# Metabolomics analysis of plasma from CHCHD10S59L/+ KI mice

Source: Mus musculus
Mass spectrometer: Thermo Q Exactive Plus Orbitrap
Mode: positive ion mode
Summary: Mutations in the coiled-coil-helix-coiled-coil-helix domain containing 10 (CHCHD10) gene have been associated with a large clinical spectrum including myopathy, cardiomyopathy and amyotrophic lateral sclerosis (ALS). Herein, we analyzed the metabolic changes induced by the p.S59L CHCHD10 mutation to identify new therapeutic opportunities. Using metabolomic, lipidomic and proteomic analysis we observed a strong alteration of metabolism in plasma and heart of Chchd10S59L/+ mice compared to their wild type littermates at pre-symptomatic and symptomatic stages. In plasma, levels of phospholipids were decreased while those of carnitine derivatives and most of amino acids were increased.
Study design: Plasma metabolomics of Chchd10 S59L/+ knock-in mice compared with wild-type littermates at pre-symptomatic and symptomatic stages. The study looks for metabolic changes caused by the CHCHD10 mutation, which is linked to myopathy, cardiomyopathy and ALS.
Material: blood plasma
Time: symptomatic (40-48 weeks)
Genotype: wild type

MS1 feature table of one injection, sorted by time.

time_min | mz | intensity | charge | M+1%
2.09 | 198.132 | 8.6e5 | - | -
2.09 | 172.147 | 8.2e5 | - | -
2.09 | 136.112 | 1.8e6 | - | -
2.09 | 194.115 | 1.6e6 | 1 | 9
2.09 | 177.092 | 7.1e5 | - | -
2.09 | 533.327 | 3.3e5 | - | -
2.10 | 180.102 | 1.7e6 | - | -
2.10 | 449.286 | 8.2e5 | 1 | 28
2.10 | 215.153 | 8.1e5 | - | -
2.10 | 467.297 | 4.9e5 | 1 | 29
2.10 | 236.138 | 1.0e6 | 1 | 13
2.10 | 261.132 | 4.8e5 | - | -
2.10 | 304.105 | 3.4e5 | - | -
2.10 | 287.078 | 3.2e5 | - | -
2.10 | 200.184 | 3.0e5 | - | -
2.11 | 129.066 | 1.0e6 | 1 | 8
2.11 | 212.129 | 7.5e5 | - | -
2.11 | 272.161 | 6.1e5 | 1 | 14
2.11 | 142.087 | 4.1e5 | - | -
2.11 | 173.157 | 3.7e5 | - | -
2.11 | 461.133 | 2.6e5 | - | -
2.11 | 107.086 | 2.5e5 | - | -
2.11 | 284.208 | 1.9e6 | 1 | 13
2.11 | 160.097 | 1.2e6 | 1 | 9
2.11 | 89.060 | 4.3e5 | - | -
2.12 | 163.076 | 6.1e5 | - | -
2.13 | 151.062 | 4.4e5 | - | -
2.13 | 277.228 | 2.7e5 | - | -
2.13 | 133.086 | 7.3e5 | - | -
2.13 | 216.124 | 5.2e5 | - | -
2.14 | 153.091 | 2.8e5 | - | -
2.14 | 326.379 | 8.3e5 | 1 | 21
2.14 | 304.301 | 8.0e5 | 1 | 26
2.14 | 151.097 | 4.7e5 | - | -
2.14 | 177.113 | 3.8e5 | - | -
2.14 | 302.180 | 2.5e5 | - | -
2.15 | 261.182 | 3.2e5 | - | -
2.15 | 346.235 | 3.1e5 | - | -
2.15 | 243.171 | 3.0e5 | - | -
2.15 | 115.051 | 9.1e5 | - | -
2.15 | 158.154 | 7.3e5 | - | -
2.15 | 301.177 | 1.5e6 | - | -
2.15 | 70.066 | 5.3e5 | - | -
2.15 | 267.117 | 4.8e5 | - | -
2.15 | 225.160 | 4.1e5 | - | -
2.15 | 266.105 | 3.2e5 | - | -
2.16 | 266.114 | 1.4e6 | - | -
2.16 | 285.182 | 1.5e6 | 1 | 18
2.16 | 151.062 | 5.3e5 | - | -
2.16 | 204.070 | 3.1e5 | - | -
2.17 | 265.101 | 1.8e6 | - | -
2.18 | 427.118 | 3.8e5 | - | -
2.19 | 159.121 | 6.7e5 | - | -
2.19 | 159.102 | 4.6e5 | - | -
2.20 | 198.110 | 5.5e5 | 1 | 12
2.20 | 123.081 | 6.6e5 | - | -
2.20 | 291.065 | 2.8e5 | - | -
2.21 | 442.293 | 8.6e5 | 1 | 24
2.21 | 151.062 | 5.6e5 | - | -
2.21 | 100.040 | 3.6e5 | - | -
2.22 | 177.066 | 6.9e5 | - | -
2.22 | 127.076 | 2.6e5 | - | -
2.23 | 138.050 | 5.7e5 | - | -
2.23 | 239.078 | 9.2e5 | - | -
2.23 | 108.045 | 9.1e5 | - | -
2.23 | 355.224 | 3.4e5 | - | -
2.24 | 285.218 | 1.6e6 | - | -
2.24 | 256.105 | 5.9e5 | - | -
2.24 | 144.102 | 2.6e5 | - | -
2.25 | 320.100 | 2.5e5 | - | -
2.25 | 270.182 | 4.4e5 | 1 | 16
2.26 | 178.090 | 3.2e5 | - | -
2.26 | 227.212 | 2.6e5 | - | -
2.27 | 114.092 | 9.4e5 | - | -
2.27 | 141.111 | 5.1e5 | - | -
2.27 | 298.187 | 2.4e5 | - | -
2.27 | 166.087 | 6.8e5 | - | -
2.27 | 139.123 | 4.1e5 | - | -
2.28 | 95.086 | 1.1e6 | 1 | 11
2.28 | 183.113 | 1.8e6 | 1 | 10
2.28 | 109.032 | 4.2e5 | - | -
2.29 | 112.113 | 6.9e5 | - | -
2.29 | 505.392 | 2.6e5 | 2 | 55
2.29 | 286.221 | 2.8e5 | - | -
2.30 | 185.165 | 5.6e5 | - | -
2.30 | 207.150 | 1.0e6 | 1 | 16
2.30 | 416.148 | 3.0e5 | 1 | 26
2.31 | 88.076 | 1.8e6 | - | -
2.32 | 259.166 | 1.1e6 | 1 | 12
2.32 | 168.139 | 3.2e5 | - | -
2.32 | 421.227 | 2.9e5 | - | -
2.32 | 133.102 | 3.3e5 | - | -
2.32 | 272.198 | 3.0e5 | - | -
2.32 | 105.071 | 2.8e5 | - | -
2.33 | 151.112 | 3.3e5 | - | -
2.33 | 254.187 | 7.4e5 | - | -
2.33 | 240.132 | 3.1e5 | - | -
2.33 | 378.165 | 2.9e5 | 1 | 25
2.34 | 287.197 | 6.9e5 | - | -
2.34 | 222.122 | 6.5e5 | - | -
2.34 | 180.100 | 2.9e5 | - | -
2.34 | 130.160 | 4.7e5 | - | -
2.35 | 149.101 | 5.9e5 | - | -
2.35 | 402.186 | 5.2e5 | - | -
2.36 | 196.134 | 3.4e5 | - | -
2.36 | 230.139 | 8.6e5 | - | -
2.37 | 236.138 | 7.2e5 | - | -
2.37 | 245.150 | 1.9e6 | 1 | 13
2.37 | 219.077 | 6.7e5 | - | -
2.37 | 152.057 | 3.2e5 | - | -
2.37 | 328.234 | 2.5e5 | - | -
2.38 | 264.121 | 1.0e6 | - | -
2.38 | 287.161 | 3.0e5 | - | -
2.38 | 237.088 | 6.2e5 | - | -
2.38 | 184.134 | 2.4e5 | - | -
2.39 | 283.176 | 1.9e6 | 1 | 17
2.39 | 61.041 | 1.8e6 | - | -
2.39 | 300.203 | 1.5e6 | 1 | 11
2.39 | 398.101 | 9.1e5 | - | -
2.39 | 454.068 | 8.2e5 | 1 | 20
2.39 | 267.132 | 6.5e5 | - | -
2.39 | 233.064 | 4.5e5 | - | -
2.39 | 639.189 | 3.9e5 | 1 | 37
2.39 | 400.098 | 3.4e5 | - | -
2.39 | 375.186 | 2.6e5 | - | -
2.40 | 468.227 | 7.0e5 | 1 | 30
2.40 | 368.426 | 4.0e5 | - | -
2.40 | 190.050 | 3.5e5 | - | -
2.40 | 359.189 | 3.4e5 | - | -
2.40 | 283.112 | 1.9e6 | 1 | 17
2.40 | 431.238 | 5.9e5 | 1 | 33
2.40 | 164.035 | 4.7e5 | - | -
2.40 | 248.084 | 3.6e5 | - | -
2.40 | 443.236 | 3.5e5 | - | -
2.40 | 327.009 | 3.3e5 | - | -
2.40 | 99.000 | 3.0e5 | - | -
2.40 | 358.214 | 2.9e5 | - | -
2.41 | 264.109 | 1.0e6 | 1 | 24
2.41 | 151.116 | 9.6e5 | - | -
2.41 | 128.062 | 7.4e5 | - | -
2.41 | 417.222 | 5.7e5 | - | -
2.41 | 435.396 | 3.9e5 | - | -
2.41 | 177.047 | 3.6e5 | - | -
2.41 | 140.992 | 3.0e5 | - | -
2.41 | 391.103 | 2.9e5 | - | -
2.41 | 61.041 | 1.9e6 | - | -
2.41 | 166.073 | 1.6e6 | - | -
2.41 | 429.222 | 1.3e6 | 1 | 29
2.41 | 271.202 | 1.3e6 | - | -
2.41 | 151.031 | 9.9e5 | - | -
2.41 | 650.184 | 5.5e5 | - | -
2.41 | 153.028 | 3.8e5 | - | -
2.41 | 356.255 | 3.0e5 | - | -
2.41 | 144.094 | 2.6e5 | - | -
2.41 | 263.213 | 2.5e5 | - | -
2.42 | 298.115 | 1.1e6 | 1 | 20
2.42 | 138.995 | 8.7e5 | - | -
2.42 | 222.069 | 6.4e5 | - | -
2.42 | 154.078 | 4.2e5 | - | -
2.42 | 282.090 | 4.0e5 | - | -
2.42 | 89.039 | 3.4e5 | - | -
2.42 | 288.077 | 3.3e5 | - | -
2.42 | 226.170 | 3.2e5 | - | -
2.42 | 315.192 | 1.1e6 | 1 | 24
2.42 | 168.039 | 9.0e5 | - | -
2.42 | 153.070 | 6.1e5 | - | -
2.42 | 314.197 | 4.6e5 | - | -
2.42 | 138.092 | 4.5e5 | - | -
2.42 | 143.008 | 3.6e5 | - | -
2.42 | 271.050 | 2.7e5 | - | -
2.42 | 538.269 | 2.6e5 | - | -
2.42 | 165.028 | 1.1e6 | - | -
2.42 | 115.054 | 8.9e5 | - | -
2.42 | 235.072 | 5.4e5 | - | -
2.42 | 430.128 | 3.1e5 | - | -
2.43 | 244.080 | 8.3e5 | - | -
2.43 | 257.114 | 6.1e5 | - | -
2.43 | 409.190 | 3.1e5 | - | -
2.43 | 383.117 | 3.1e5 | - | -
2.43 | 246.098 | 3.1e5 | - | -
2.43 | 120.081 | 2.5e5 | - | -
2.43 | 141.010 | 1.0e6 | - | -
2.43 | 217.061 | 7.3e5 | - | -
2.43 | 651.188 | 3.0e5 | - | -
2.43 | 202.108 | 2.4e5 | - | -
2.44 | 389.102 | 5.4e5 | - | -
2.44 | 331.133 | 5.3e5 | - | -
2.44 | 275.994 | 3.9e5 | - | -
2.44 | 143.086 | 3.8e5 | - | -
2.44 | 116.062 | 3.8e5 | - | -
2.44 | 162.055 | 3.8e5 | - | -
2.44 | 312.167 | 3.7e5 | - | -
2.44 | 100.997 | 2.6e5 | - | -
2.44 | 167.008 | 7.0e5 | - | -
2.44 | 344.194 | 4.7e5 | - | -
2.44 | 97.029 | 3.5e5 | - | -
2.44 | 219.027 | 2.7e5 | - | -
2.45 | 129.070 | 5.2e5 | - | -
2.45 | 226.117 | 5.5e5 | - | -
2.45 | 125.030 | 4.6e5 | - | -
